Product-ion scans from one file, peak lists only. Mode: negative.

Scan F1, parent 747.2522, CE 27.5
M/Z | rel. int.
--- | ---
59.014 | 100
614.202 | 86
747.252 | 61
615.205 | 21
526.151 | 11
512.132 | 10
646.188 | 9
687.229 | 6
61.988 | 6
473.183 | 5
255.234 | 5
78.959 | 5
601.193 | 4
527.152 | 4
152.995 | 4
455.174 | 4
169.014 | 4
496.139 | 3
171.103 | 3
80.965 | 2
60.017 | 2
618.164 | 2
382.839 | 2
483.231 | 2

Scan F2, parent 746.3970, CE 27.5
M/Z | rel. int.
--- | ---
61.988 | 100

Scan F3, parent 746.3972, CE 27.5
M/Z | rel. int.
--- | ---
61.988 | 100
161.024 | 2
59.014 | 1
683.236 | 1

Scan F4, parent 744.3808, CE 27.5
M/Z | rel. int.
--- | ---
61.988 | 100
59.014 | 2
89.024 | 1
71.014 | 1

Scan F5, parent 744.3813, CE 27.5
M/Z | rel. int.
--- | ---
61.988 | 100
460.351 | 7
522.351 | 6
59.014 | 5
459.346 | 4
71.014 | 2
521.347 | 2
89.024 | 2
504.340 | 2
458.339 | 1
179.056 | 1
394.320 | 1
101.024 | 1
393.318 | 1

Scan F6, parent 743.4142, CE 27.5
M/Z | rel. int.
--- | ---
78.959 | 100
152.996 | 73
277.217 | 49
279.233 | 39
507.271 | 38
255.232 | 38
211.134 | 28
506.258 | 26
196.894 | 21
278.221 | 20
61.988 | 18
253.217 | 14
281.249 | 13
505.259 | 12
209.119 | 11
171.103 | 10
227.033 | 8
96.969 | 8
254.220 | 8
503.588 | 8
202.767 | 8
439.708 | 7
362.319 | 7
599.662 | 7
137.151 | 7
80.027 | 7

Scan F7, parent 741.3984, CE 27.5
M/Z | rel. int.
--- | ---
505.257 | 100
277.217 | 88
152.996 | 51
78.959 | 46
253.217 | 29
506.260 | 10
61.988 | 8
255.233 | 6
278.221 | 6
227.032 | 5
171.007 | 5
96.969 | 4
171.103 | 3
112.985 | 3
408.375 | 2
487.247 | 2
279.235 | 2
615.781 | 2
134.907 | 2
457.723 | 2

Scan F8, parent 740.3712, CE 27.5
M/Z | rel. int.
--- | ---
61.988 | 100
211.134 | 2
209.118 | 1
212.137 | 1

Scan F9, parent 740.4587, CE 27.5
M/Z | rel. int.
--- | ---
61.988 | 100
152.996 | 5
78.959 | 5
171.103 | 3
207.105 | 1
453.153 | 1
723.410 | 1

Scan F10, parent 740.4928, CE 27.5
M/Z | rel. int.
--- | ---
61.988 | 100
740.493 | 1

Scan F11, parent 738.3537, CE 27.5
M/Z | rel. int.
--- | ---
61.988 | 100
88.988 | 2

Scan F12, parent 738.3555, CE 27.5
M/Z | rel. int.
--- | ---
61.988 | 100

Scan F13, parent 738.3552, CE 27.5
M/Z | rel. int.
--- | ---
61.988 | 100
209.118 | 2
293.212 | 1

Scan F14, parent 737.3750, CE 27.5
M/Z | rel. int.
--- | ---
88.988 | 100
60.993 | 16
61.988 | 8
89.024 | 5

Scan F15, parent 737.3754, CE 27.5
M/Z | rel. int.
--- | ---
88.988 | 100
60.993 | 16
61.988 | 10
89.024 | 4

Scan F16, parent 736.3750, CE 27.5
M/Z | rel. int.
--- | ---
61.988 | 100
69.308 | 1

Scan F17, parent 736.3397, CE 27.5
M/Z | rel. int.
--- | ---
61.988 | 100

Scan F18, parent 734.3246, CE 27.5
M/Z | rel. int.
--- | ---
61.988 | 100
96.960 | 2

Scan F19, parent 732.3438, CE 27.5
M/Z | rel. int.
--- | ---
61.988 | 100

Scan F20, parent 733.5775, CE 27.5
M/Z | rel. int.
--- | ---
455.353 | 100
456.356 | 14
277.217 | 6
61.988 | 4
78.959 | 2
59.014 | 2
80.965 | 1
407.329 | 1
119.878 | 1
308.199 | 1
539.550 | 1
297.141 | 1
425.121 | 1
484.459 | 1

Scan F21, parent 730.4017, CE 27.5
M/Z | rel. int.
--- | ---
61.988 | 100

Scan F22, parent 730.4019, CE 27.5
M/Z | rel. int.
--- | ---
61.988 | 100

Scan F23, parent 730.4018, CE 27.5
M/Z | rel. int.
--- | ---
61.988 | 100

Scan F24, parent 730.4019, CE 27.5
M/Z | rel. int.
--- | ---
61.988 | 100

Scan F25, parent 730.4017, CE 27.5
M/Z | rel. int.
--- | ---
61.988 | 100

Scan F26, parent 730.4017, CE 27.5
M/Z | rel. int.
--- | ---
61.988 | 100

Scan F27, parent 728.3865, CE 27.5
M/Z | rel. int.
--- | ---
61.988 | 100
505.344 | 1
506.347 | 1

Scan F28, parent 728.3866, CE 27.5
M/Z | rel. int.
--- | ---
61.988 | 100

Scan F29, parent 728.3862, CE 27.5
M/Z | rel. int.
--- | ---
61.988 | 100

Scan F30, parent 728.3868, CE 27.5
M/Z | rel. int.
--- | ---
61.988 | 100
506.351 | 1
59.014 | 1
505.346 | 1

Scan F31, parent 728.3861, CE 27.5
M/Z | rel. int.
--- | ---
61.988 | 100
444.355 | 1

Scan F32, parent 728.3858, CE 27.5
M/Z | rel. int.
--- | ---
61.988 | 100
506.356 | 10
59.014 | 6
505.352 | 4
444.356 | 4
443.352 | 2
89.024 | 2
71.014 | 2
488.348 | 1
119.035 | 1
426.347 | 1
113.024 | 1
487.345 | 1

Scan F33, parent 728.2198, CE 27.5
M/Z | rel. int.
--- | ---
61.988 | 100
505.354 | 4
443.353 | 3
506.357 | 3
59.014 | 3
487.343 | 2
444.356 | 2
89.024 | 2
71.014 | 2
75.009 | 1
78.919 | 1
488.345 | 1
665.358 | 1

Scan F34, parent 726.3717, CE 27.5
M/Z | rel. int.
--- | ---
61.988 | 100

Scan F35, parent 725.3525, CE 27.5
M/Z | rel. int.
--- | ---
61.988 | 100
88.988 | 30
72.993 | 23
211.134 | 21
209.118 | 16
725.348 | 9
503.339 | 7
59.014 | 5
227.129 | 5
60.993 | 5
91.004 | 4
89.024 | 4
447.224 | 4
89.992 | 3
90.992 | 3
253.093 | 2
445.204 | 2
125.024 | 2
71.014 | 2
169.014 | 1
96.960 | 1
174.017 | 1
183.139 | 1
373.256 | 1
145.030 | 1
244.860 | 1
300.999 | 1
504.338 | 1

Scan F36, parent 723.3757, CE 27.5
M/Z | rel. int.
--- | ---
88.988 | 100
60.993 | 18
209.118 | 6
59.014 | 5
277.217 | 5
61.988 | 4
125.024 | 2
633.382 | 2
71.006 | 1
211.134 | 1

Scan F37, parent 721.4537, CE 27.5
M/Z | rel. int.
--- | ---
487.343 | 100
457.332 | 75
61.988 | 30
488.347 | 17
458.337 | 11
59.014 | 4
78.959 | 4
125.024 | 2
209.118 | 2
169.014 | 2
88.988 | 2
485.325 | 2
443.349 | 2
96.960 | 2
78.919 | 1
336.770 | 1
71.050 | 1
579.833 | 1
211.762 | 1
220.181 | 1
93.034 | 1
116.023 | 1
236.961 | 1

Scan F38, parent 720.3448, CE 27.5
M/Z | rel. int.
--- | ---
61.988 | 100
69.306 | 1

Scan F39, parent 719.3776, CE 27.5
M/Z | rel. int.
--- | ---
459.348 | 100
521.348 | 43
393.317 | 14
425.306 | 12
460.352 | 10
719.379 | 10
491.338 | 7
503.337 | 7
522.351 | 5
427.321 | 5
169.014 | 4
377.284 | 4
71.050 | 4
197.022 | 4
161.024 | 3
377.051 | 3
411.326 | 2
125.024 | 2
61.988 | 2
477.358 | 2
407.296 | 2
457.333 | 2
60.993 | 1
441.335 | 1
133.029 | 1
391.303 | 1
567.241 | 1
394.319 | 1

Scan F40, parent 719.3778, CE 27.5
M/Z | rel. int.
--- | ---
459.348 | 100
521.348 | 78
719.382 | 18
491.337 | 13
61.988 | 11
460.351 | 11
522.351 | 10
425.304 | 7
169.014 | 7
393.318 | 7
427.321 | 5
125.024 | 5
457.335 | 5
59.014 | 4
161.024 | 4
439.321 | 4
60.993 | 4
377.287 | 4
71.050 | 3
135.030 | 3
503.334 | 3
411.326 | 3
71.014 | 3
145.029 | 3
683.234 | 3
519.336 | 2
657.150 | 2
75.009 | 2

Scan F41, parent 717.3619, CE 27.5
M/Z | rel. int.
--- | ---
457.332 | 100
519.333 | 21
71.050 | 18
458.335 | 12
489.322 | 10
391.300 | 9
501.321 | 8
423.291 | 8
717.367 | 7
161.024 | 6
323.077 | 4
405.282 | 3
61.988 | 3
305.228 | 3
520.335 | 3
425.307 | 3
197.022 | 2
125.024 | 2
133.029 | 2
135.045 | 2
409.311 | 2
289.196 | 2
59.014 | 2
439.322 | 2
70.906 | 2
319.244 | 2
89.024 | 2
152.011 | 2

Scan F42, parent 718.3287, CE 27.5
M/Z | rel. int.
--- | ---
61.988 | 100

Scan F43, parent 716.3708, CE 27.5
M/Z | rel. int.
--- | ---
61.988 | 100

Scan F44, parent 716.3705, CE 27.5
M/Z | rel. int.
--- | ---
61.988 | 100

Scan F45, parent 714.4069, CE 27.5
M/Z | rel. int.
--- | ---
61.988 | 100
145.030 | 2
150.032 | 1

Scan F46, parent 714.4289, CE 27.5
M/Z | rel. int.
--- | ---
61.988 | 100

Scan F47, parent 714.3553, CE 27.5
M/Z | rel. int.
--- | ---
61.988 | 100

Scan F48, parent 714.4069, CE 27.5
M/Z | rel. int.
--- | ---
61.988 | 100

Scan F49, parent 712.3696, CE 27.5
M/Z | rel. int.
--- | ---
61.988 | 100
649.376 | 2
145.030 | 1

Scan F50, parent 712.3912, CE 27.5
M/Z | rel. int.
--- | ---
61.988 | 100

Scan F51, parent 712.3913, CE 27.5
M/Z | rel. int.
--- | ---
61.988 | 100

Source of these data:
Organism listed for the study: Rosa multiflora
Instrument: Q Exactive
Project: Reference metabolome of Rosa multiflora, several tissues, redundant spectra removed
